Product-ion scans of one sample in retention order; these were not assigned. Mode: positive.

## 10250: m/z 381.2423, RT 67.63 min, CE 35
209.0811 [39] 321.3159 [30] 323.2813 [30] 335.1830 [23] 340.1404 [21] 363.2370 [1000] 371.7706 [31]

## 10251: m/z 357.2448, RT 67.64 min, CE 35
245.2337 [31] 263.2291 [32] 321.3233 [93] 339.3165 [1000]

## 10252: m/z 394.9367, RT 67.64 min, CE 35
349.2610 [23] 353.2819 [22] 377.3965 [1000] 385.8159 [28]

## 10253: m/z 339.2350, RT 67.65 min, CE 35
119.1262 [23] 133.0694 [46] 146.9643 [24] 156.8694 [24] 159.0316 [21] 161.1685 [25] 175.1725 [57] 187.1653 [31]
193.1842 [22] 197.0119 [21] 226.9772 [27] 239.0216 [24] 243.1964 [37] 245.2531 [84] 259.7767 [22] 265.2570 [25]
267.1569 [35] 281.2002 [49] 293.3201 [38] 303.1833 [75] 320.3863 [181] 321.3034 [1000]

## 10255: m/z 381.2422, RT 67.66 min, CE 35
321.3254 [29] 323.1561 [38] 338.2970 [20] 339.9496 [57] 345.1735 [56] 353.1199 [35] 363.2151 [1000] 364.3322 [29]

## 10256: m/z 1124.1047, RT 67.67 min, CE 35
667.0536 [182] 890.7997 [1000] 1024.4644 [90] 1060.2202 [394] 1070.2871 [461] 1077.1294 [884] 1080.1383 [245] 1105.9619 [99]
1124.1172 [482]

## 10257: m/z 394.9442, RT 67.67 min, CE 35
148.8835 [22] 337.3184 [34] 338.9668 [24] 348.1418 [28] 367.4032 [26] 376.4162 [229] 377.3482 [1000]

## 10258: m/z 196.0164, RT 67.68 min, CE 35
89.0546 [22] 106.8527 [20] 111.0752 [38] 121.1316 [42] 124.0873 [48] 133.0556 [57] 137.0478 [86] 137.9826 [837]
139.1324 [178] 149.0858 [26] 149.9307 [38] 151.9252 [76] 154.9233 [1000] 162.9899 [31] 167.1324 [65] 173.1091 [24]
177.1353 [293] 178.0522 [84] 184.1928 [136] 184.8558 [21]

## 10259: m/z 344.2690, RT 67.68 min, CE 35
308.3492 [31] 325.3080 [434] 326.3028 [1000]

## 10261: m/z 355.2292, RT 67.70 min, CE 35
243.2389 [35] 261.2230 [43] 267.0393 [45] 313.8618 [188] 319.3477 [53] 327.3683 [205] 331.2506 [32] 337.2910 [1000]

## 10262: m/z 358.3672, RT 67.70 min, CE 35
105.9687 [26] 275.0185 [24] 296.3207 [49] 322.3242 [22] 339.7021 [115] 340.4072 [1000] 341.3951 [94]

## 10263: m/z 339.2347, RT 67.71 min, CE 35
121.0918 [34] 147.0472 [34] 149.1379 [24] 158.9587 [31] 171.0867 [58] 183.0927 [25] 197.0909 [24] 199.0749 [21]
209.1061 [26] 213.2329 [26] 215.1473 [30] 217.0555 [28] 227.0406 [24] 228.8814 [21] 245.2299 [39] 255.1545 [28]
281.1389 [53] 295.2439 [25] 298.1470 [36] 303.1984 [73] 311.3058 [97] 321.2842 [1000]

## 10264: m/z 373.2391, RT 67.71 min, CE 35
147.0005 [42] 173.1516 [46] 197.0242 [49] 200.2065 [40] 201.0761 [41] 277.2120 [61] 279.3088 [250] 281.2558 [59]
284.8401 [73] 287.2957 [70] 289.2746 [63] 310.8825 [39] 314.2977 [41] 326.7061 [204] 330.0751 [89] 331.8201 [146]
337.2931 [220] 343.7215 [39] 352.8039 [47] 355.3476 [1000] 357.1710 [71] 363.8032 [125]

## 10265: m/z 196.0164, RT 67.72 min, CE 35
84.0776 [28] 88.9183 [53] 95.0855 [53] 107.0582 [50] 110.0621 [40] 124.1670 [52] 125.1466 [33] 126.0526 [27]
133.0467 [50] 133.9857 [41] 138.0196 [729] 139.0718 [163] 140.1188 [27] 150.1178 [39] 152.9757 [37] 154.8833 [1000]
165.0824 [31] 166.9469 [56] 167.8706 [46] 177.1856 [184] 178.0752 [78] 180.7864 [29]

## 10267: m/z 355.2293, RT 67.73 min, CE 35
243.2453 [22] 266.9843 [37] 309.1236 [24] 313.3671 [49] 314.0200 [134] 319.3063 [31] 326.3833 [709] 337.3631 [1000]

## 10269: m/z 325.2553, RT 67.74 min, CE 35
109.0120 [38] 123.0914 [23] 151.0347 [20] 157.0779 [25] 168.9682 [21] 185.1605 [25] 213.1105 [29] 225.2321 [20]
247.2608 [109] 268.1644 [278] 269.1595 [1000] 279.2010 [22] 289.1747 [24] 307.3546 [277]

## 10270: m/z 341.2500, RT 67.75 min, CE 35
123.1383 [21] 135.1409 [27] 147.1280 [22] 161.1533 [39] 175.1339 [26] 247.2587 [32] 248.2505 [22] 296.3403 [22]
300.7711 [24] 323.3087 [502] 324.3792 [1000]

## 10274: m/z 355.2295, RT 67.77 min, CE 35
243.2671 [30] 261.2528 [26] 267.0775 [28] 313.7228 [173] 319.2859 [58] 326.3821 [664] 337.3080 [1000]

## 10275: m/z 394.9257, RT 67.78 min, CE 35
300.3071 [22] 339.2591 [24] 349.3769 [42] 376.3180 [173] 377.3177 [1000]

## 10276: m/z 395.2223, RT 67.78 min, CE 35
159.1165 [30] 227.2239 [41] 337.2441 [44] 349.3789 [35] 359.4380 [25] 377.4314 [1000] 378.3488 [29]

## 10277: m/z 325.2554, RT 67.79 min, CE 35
95.0896 [26] 109.0528 [25] 123.1499 [26] 169.0673 [30] 183.0968 [25] 197.0367 [23] 213.2435 [27] 237.0612 [23]
247.2885 [101] 268.2838 [378] 269.2129 [1000] 307.2040 [325]

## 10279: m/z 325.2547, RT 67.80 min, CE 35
95.1250 [33] 109.0390 [38] 150.9929 [28] 157.0850 [21] 171.0987 [41] 197.1674 [21] 211.0570 [28] 212.1512 [20]
213.1948 [24] 225.2301 [31] 247.2698 [87] 267.1652 [25] 268.1816 [435] 269.1786 [1000] 279.1592 [35] 289.3120 [31]
307.2911 [331]

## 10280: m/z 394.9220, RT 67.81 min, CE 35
335.3575 [27] 339.3874 [21] 348.3912 [35] 349.4106 [33] 359.3880 [24] 376.4422 [255] 377.3988 [1000] 385.4028 [34]

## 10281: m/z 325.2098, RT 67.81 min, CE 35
123.0441 [32] 135.0642 [21] 143.1750 [20] 149.1047 [27] 155.0177 [21] 171.1516 [28] 183.0917 [27] 212.1625 [31]
213.1307 [39] 247.1912 [79] 251.0466 [22] 268.1394 [896] 269.1772 [1000] 289.2438 [39] 307.1810 [367]

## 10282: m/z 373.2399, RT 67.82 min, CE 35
172.9704 [41] 190.9121 [36] 211.1786 [32] 225.2456 [70] 241.2710 [36] 252.0106 [31] 269.1099 [40] 279.2401 [92]
285.7526 [31] 313.2626 [76] 315.2022 [79] 326.3530 [46] 327.3663 [182] 331.6653 [96] 337.2795 [95] 344.7927 [59]
352.0004 [42] 354.3382 [519] 355.2552 [1000] 357.0221 [153] 363.6808 [140] 364.6730 [63]

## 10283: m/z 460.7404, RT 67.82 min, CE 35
165.0161 [126] 194.8090 [44] 240.2083 [51] 278.0908 [47] 310.3452 [70] 371.0308 [48] 387.3363 [47] 388.3818 [50]
396.6784 [56] 397.4188 [199] 398.2639 [98] 401.2201 [58] 414.1009 [284] 415.1626 [171] 416.4965 [107] 417.1562 [125]
419.1126 [229] 424.2124 [48] 442.2091 [1000] 443.1436 [344] 443.7520 [73] 451.6985 [211]

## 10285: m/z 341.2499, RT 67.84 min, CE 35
109.0832 [22] 121.0427 [36] 135.0459 [47] 149.1260 [23] 305.2295 [28] 323.2540 [1000]

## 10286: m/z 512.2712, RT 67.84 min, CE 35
225.8891 [129] 287.3331 [99] 289.2698 [133] 295.2690 [93] 317.0325 [113] 353.2435 [94] 370.3179 [74] 377.6697 [82]
394.9868 [119] 412.4231 [257] 413.2306 [214] 424.3027 [73] 452.5089 [261] 463.1316 [159] 466.1675 [152] 467.4041 [195]
469.4285 [73] 490.3234 [169] 493.8175 [1000] 495.3206 [278] 496.6834 [145] 503.2617 [414]

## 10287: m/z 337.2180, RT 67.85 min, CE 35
145.0515 [45] 147.0788 [30] 181.1243 [24] 195.1016 [33] 199.0367 [30] 207.0831 [36] 213.1638 [36] 225.0667 [22]
239.1917 [24] 241.2843 [41] 243.2256 [88] 255.2079 [28] 259.2875 [31] 261.2576 [40] 265.1558 [37] 277.2022 [59]
279.3474 [92] 281.1265 [29] 291.2148 [22] 301.2580 [56] 309.3730 [46] 319.2015 [1000]

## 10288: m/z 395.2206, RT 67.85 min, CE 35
269.3327 [32] 321.1074 [26] 337.3544 [36] 349.2003 [33] 376.7632 [311] 377.4354 [1000]

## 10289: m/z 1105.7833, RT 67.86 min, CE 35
662.6295 [184] 737.8011 [332] 795.6093 [171] 798.5574 [411] 971.8248 [369] 1025.4771 [513] 1059.7582 [452] 1065.0577 [1000]
1087.1233 [359] 1088.0453 [451]

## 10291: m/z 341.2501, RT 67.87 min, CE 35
109.0965 [25] 121.0553 [26] 135.0342 [31] 147.0102 [22] 247.3044 [58] 305.3329 [38] 323.2773 [1000]

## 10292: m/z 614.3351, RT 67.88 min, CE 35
287.1002 [297] 367.3463 [182] 370.8712 [176] 409.4601 [243] 458.1857 [223] 519.6561 [178] 525.5352 [254] 532.1368 [176]
544.3848 [247] 550.0865 [166] 555.8948 [310] 559.6581 [139] 568.2922 [156] 573.0805 [177] 578.6086 [126] 579.5742 [130]
582.4236 [244] 591.8306 [141] 595.3682 [1000] 596.4488 [957] 597.5115 [604] 605.5861 [187]

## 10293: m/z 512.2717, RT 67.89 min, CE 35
277.1951 [127] 287.1375 [331] 295.3411 [105] 307.9178 [118] 355.7518 [97] 358.2158 [95] 362.9332 [101] 367.3863 [122]
400.1058 [99] 409.0515 [113] 439.1856 [525] 454.4427 [200] 466.1755 [129] 467.0628 [214] 468.8498 [103] 475.9246 [265]
484.3484 [111] 485.4252 [198] 489.8214 [392] 493.8139 [330] 494.5999 [1000] 495.5251 [296]

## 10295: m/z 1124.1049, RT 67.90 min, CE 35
333.3824 [141] 442.0012 [253] 488.2432 [543] 753.7428 [201] 878.1807 [379] 892.3142 [137] 991.4120 [896] 992.4299 [151]
1014.6055 [279] 1046.2328 [150] 1051.6204 [607] 1053.3616 [1000] 1082.5880 [761] 1084.1273 [719] 1115.1832 [533] 1119.2797 [633]

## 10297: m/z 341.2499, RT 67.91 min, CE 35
109.1116 [22] 121.0401 [28] 135.1031 [41] 147.0458 [28] 149.1329 [25] 161.1003 [22] 247.2996 [49] 299.2354 [21]
305.2551 [23] 312.3030 [23] 322.7005 [69] 323.3105 [1000]

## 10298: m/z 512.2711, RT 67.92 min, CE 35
278.1703 [106] 312.3810 [212] 340.0314 [185] 380.2587 [121] 400.3018 [156] 425.8639 [128] 427.0970 [140] 429.2212 [200]
438.3797 [94] 453.5421 [102] 457.3541 [217] 466.6785 [90] 471.7241 [152] 476.1092 [102] 476.7594 [113] 481.7013 [105]
482.4684 [157] 487.9481 [97] 489.3090 [326] 491.7488 [106] 494.2914 [1000] 495.3117 [526]

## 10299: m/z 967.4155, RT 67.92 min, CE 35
419.1164 [192] 636.7559 [434] 806.9592 [258] 815.6088 [325] 849.6783 [230] 864.4281 [317] 868.0474 [637] 878.1100 [421]
883.8658 [124] 920.9052 [87] 929.5674 [85] 931.7312 [168] 934.2249 [358] 940.5488 [170] 948.7908 [1000] 949.4990 [605]
961.9839 [56]

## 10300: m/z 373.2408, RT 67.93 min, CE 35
147.0412 [38] 177.2311 [38] 225.1695 [37] 243.2916 [79] 267.2715 [67] 279.1932 [160] 281.2320 [39] 285.2255 [42]
309.3723 [55] 313.2405 [46] 315.0476 [74] 326.3724 [122] 327.3127 [120] 332.0856 [76] 337.3634 [289] 338.1741 [37]
343.0868 [42] 344.8477 [40] 355.3908 [1000] 356.4022 [58] 357.3322 [76] 364.3012 [66]

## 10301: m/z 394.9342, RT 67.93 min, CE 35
349.2006 [41] 376.2901 [172] 377.2765 [1000]

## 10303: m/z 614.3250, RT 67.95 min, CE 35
224.0605 [117] 272.3233 [119] 288.1260 [152] 307.2877 [125] 358.8999 [149] 481.4181 [127] 485.0477 [152] 497.0375 [121]
509.2717 [362] 516.7086 [154] 526.5635 [183] 543.6383 [167] 567.8515 [520] 568.5432 [182] 571.7392 [198] 577.9327 [188]
591.4741 [112] 595.3431 [1000] 596.4252 [776] 597.3063 [189] 607.1788 [302] 608.2062 [187]

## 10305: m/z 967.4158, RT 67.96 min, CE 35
309.3635 [465] 363.7383 [254] 514.3918 [154] 728.6683 [288] 822.9738 [117] 829.0971 [492] 857.3740 [328] 887.5116 [193]
904.1102 [862] 924.0302 [1000] 930.8743 [500] 932.3420 [211] 949.2609 [565]

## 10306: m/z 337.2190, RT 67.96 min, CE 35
123.1170 [30] 145.1173 [54] 146.9878 [27] 167.1076 [28] 173.1528 [36] 181.0603 [28] 195.1595 [27] 201.1546 [31]
209.1541 [27] 213.2691 [39] 241.2526 [45] 243.2357 [74] 277.2747 [29] 279.2541 [71] 281.2646 [33] 295.2689 [41]
296.0719 [34] 301.2543 [100] 309.3308 [54] 319.2630 [1000] 327.6801 [30] 337.2189 [36]

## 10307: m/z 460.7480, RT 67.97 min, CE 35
211.0079 [40] 245.1686 [50] 309.2027 [55] 319.8737 [47] 336.9141 [84] 371.9790 [43] 389.1864 [54] 394.4200 [39]
396.9568 [97] 397.6615 [65] 401.2920 [60] 407.4221 [85] 414.2813 [295] 415.3341 [126] 419.1018 [298] 423.2478 [56]
424.4992 [39] 425.3548 [170] 437.4076 [129] 442.3465 [1000] 443.2648 [586] 444.3529 [35]

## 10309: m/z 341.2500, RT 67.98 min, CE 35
307.3029 [29] 314.3817 [136] 325.3329 [1000]

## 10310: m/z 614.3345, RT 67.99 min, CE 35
220.9263 [85] 243.1409 [66] 283.1557 [243] 295.0480 [104] 308.3688 [87] 313.1979 [81] 352.1338 [168] 376.3933 [75]
416.7798 [67] 479.1246 [70] 480.6747 [68] 482.7167 [85] 522.5330 [86] 561.4863 [71] 567.5300 [188] 568.7657 [117]
573.5010 [160] 578.5384 [112] 595.4236 [632] 596.4667 [1000] 597.2098 [170] 604.0069 [91]

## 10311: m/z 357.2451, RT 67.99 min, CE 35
245.2916 [32] 263.0844 [36] 296.3716 [23] 315.6572 [42] 321.3235 [103] 339.3088 [1000]

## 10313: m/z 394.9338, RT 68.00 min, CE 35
255.2248 [22] 337.0917 [25] 348.1918 [22] 377.4156 [1000]

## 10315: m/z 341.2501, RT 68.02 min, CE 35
247.2089 [20] 307.3390 [34] 325.3474 [1000]

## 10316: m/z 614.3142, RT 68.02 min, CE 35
255.1857 [69] 345.4031 [143] 369.3491 [98] 410.6815 [97] 424.4126 [76] 441.3846 [135] 459.2258 [150] 479.1901 [73]
509.2910 [150] 520.6428 [108] 539.8749 [106] 549.1015 [71] 552.0905 [69] 567.9979 [822] 576.5472 [124] 578.6158 [106]
579.3447 [192] 595.3998 [383] 596.4324 [1000] 597.3900 [566] 598.6307 [85] 600.9907 [186]

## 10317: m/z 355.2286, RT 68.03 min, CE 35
245.2991 [37] 263.1795 [32] 283.2711 [21] 310.9130 [20] 316.0984 [46] 328.3931 [34] 339.3273 [1000]

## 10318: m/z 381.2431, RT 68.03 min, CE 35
267.2843 [32] 282.9991 [34] 308.6927 [31] 325.3133 [30] 335.2072 [38] 344.6515 [21] 359.8542 [28] 363.4211 [1000]

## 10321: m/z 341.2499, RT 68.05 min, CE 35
307.2321 [32] 325.3326 [1000]

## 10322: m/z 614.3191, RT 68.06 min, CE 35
175.0284 [95] 271.2108 [191] 335.2539 [195] 359.2078 [126] 382.0699 [91] 390.1572 [78] 411.0574 [107] 443.2819 [88]
499.1306 [156] 509.6555 [95] 540.4977 [113] 568.3391 [120] 572.8970 [201] 577.3896 [211] 578.4008 [87] 579.6522 [187]
582.8928 [103] 591.3819 [95] 595.5163 [492] 596.3256 [1000] 597.4590 [164] 610.2404 [78]

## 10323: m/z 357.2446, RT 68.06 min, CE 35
245.1431 [31] 314.3735 [30] 315.8626 [36] 321.2546 [78] 339.2825 [1000]

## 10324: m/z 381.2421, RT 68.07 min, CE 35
209.1598 [20] 237.1215 [22] 254.9856 [30] 340.0101 [67] 362.3631 [120] 363.3266 [1000] 371.9421 [69]

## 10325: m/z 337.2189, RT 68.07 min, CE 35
131.0731 [30] 132.9560 [36] 145.0128 [41] 159.0692 [35] 161.0341 [28] 173.1972 [38] 181.0444 [37] 213.1700 [51]
225.1066 [65] 227.1611 [49] 241.2712 [37] 243.2769 [45] 249.0208 [34] 261.1732 [41] 267.2864 [56] 275.2884 [32]
279.3509 [65] 293.2080 [61] 295.0872 [48] 301.3364 [66] 309.2400 [71] 319.2829 [1000]

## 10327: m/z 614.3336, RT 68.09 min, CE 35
217.1486 [63] 307.2858 [66] 327.3652 [63] 349.4025 [172] 415.2043 [93] 426.1770 [64] 428.4188 [105] 456.0420 [72]
464.4767 [79] 472.1548 [63] 482.2846 [96] 525.3884 [119] 539.4726 [105] 558.1243 [119] 570.0295 [87] 572.7034 [102]
575.5893 [66] 578.2116 [121] 592.7703 [110] 595.2698 [441] 596.3656 [1000] 597.3037 [256]

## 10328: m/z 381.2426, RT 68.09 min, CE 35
219.0793 [23] 321.2209 [36] 340.0230 [65] 345.3183 [23] 362.4033 [99] 363.3925 [1000] 364.3485 [25] 373.1309 [32]

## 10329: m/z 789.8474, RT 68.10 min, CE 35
308.9782 [268] 368.0459 [101] 419.5065 [133] 551.2411 [89] 564.2309 [102] 579.1339 [188] 630.7114 [191] 643.2438 [115]
652.9783 [139] 658.8647 [133] 691.2518 [421] 743.7112 [341] 744.3637 [118] 754.2550 [332] 760.7941 [197] 761.9250 [102]
767.7103 [260] 768.9313 [105] 771.2732 [1000] 772.0803 [581] 772.8536 [199] 780.8859 [159]

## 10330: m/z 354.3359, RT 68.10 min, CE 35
312.3391 [21] 313.1309 [54] 318.2044 [21] 326.3732 [1000] 331.1471 [33] 336.2979 [318] 337.3040 [57]

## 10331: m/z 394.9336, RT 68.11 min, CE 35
300.6907 [24] 337.3589 [21] 348.2176 [44] 353.3672 [22] 377.3534 [1000]

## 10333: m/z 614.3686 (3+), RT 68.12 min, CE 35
264.9995 [186] 315.2963 [197] 323.5340 [240] 333.3956 [128] 347.0477 [134] 401.2832 [161] 430.3094 [113] 459.4666 [121]
486.4106 [158] 510.5024 [136] 558.1935 [151] 561.0182 [155] 564.9122 [155] 567.9559 [340] 571.3883 [123] 579.4620 [141]
588.1098 [309] 591.0198 [143] 595.2425 [897] 596.2725 [1000] 597.1482 [472] 600.4522 [174]

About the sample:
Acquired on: LTQ-FT (Thermo Fisher Scientific)
Sample: blank or medium control
Project: LC-MS analysis of parsley
